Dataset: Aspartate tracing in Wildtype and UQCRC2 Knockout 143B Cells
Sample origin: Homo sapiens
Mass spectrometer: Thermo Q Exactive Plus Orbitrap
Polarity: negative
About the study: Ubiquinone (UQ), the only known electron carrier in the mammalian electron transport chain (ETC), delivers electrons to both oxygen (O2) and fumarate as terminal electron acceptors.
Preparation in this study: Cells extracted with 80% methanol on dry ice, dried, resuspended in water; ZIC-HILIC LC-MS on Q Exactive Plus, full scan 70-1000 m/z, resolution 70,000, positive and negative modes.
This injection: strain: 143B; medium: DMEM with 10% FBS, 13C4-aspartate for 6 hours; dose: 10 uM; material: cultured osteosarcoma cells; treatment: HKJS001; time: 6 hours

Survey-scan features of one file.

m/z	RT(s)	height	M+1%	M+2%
420.260	100	3.3e4	-	-
280.191	100	2.8e4	-	-
414.213	100	2.7e4	-	-
295.191	100	2.3e4	-	-
357.149	100	2.3e4	36	-
795.558	101	2.0e5	32	-
804.576	101	1.4e5	51	-
225.185	101	1.0e5	-	-
834.585	101	8.0e4	-	-
445.272	101	7.4e4	28	-
143.914	101	4.8e4	-	-
898.616	101	4.7e4	-	-
283.146	101	4.1e4	31	-
873.604	101	4.1e4	-	-
728.524	101	3.9e4	-	-
325.157	101	3.7e4	-	-
271.191	101	2.7e4	-	-
92.024	101	2.5e4	-	-
271.228	101	1.1e5	22	-
297.047	101	3.0e4	-	-
464.314	101	2.4e4	-	-
780.576	103	1.1e5	50	-
700.501	103	7.0e4	-	-
299.201	103	6.4e4	32	-
342.191	103	6.2e4	-	-
857.610	103	3.9e4	-	-
214.189	103	3.7e4	-	-
725.512	103	3.6e4	-	-
211.169	103	3.5e4	-	-
142.094	103	2.7e4	-	-
267.160	103	2.4e4	-	-
255.364	103	2.3e4	-	-
584.357	103	8.6e4	-	-
252.073	103	6.7e4	-	-
283.191	103	5.0e4	-	-
435.251	103	4.7e4	31	-
362.145	103	4.2e4	-	-
599.320	103	3.5e4	41	-
618.486	103	3.1e4	-	-
313.238	103	2.8e4	-	-
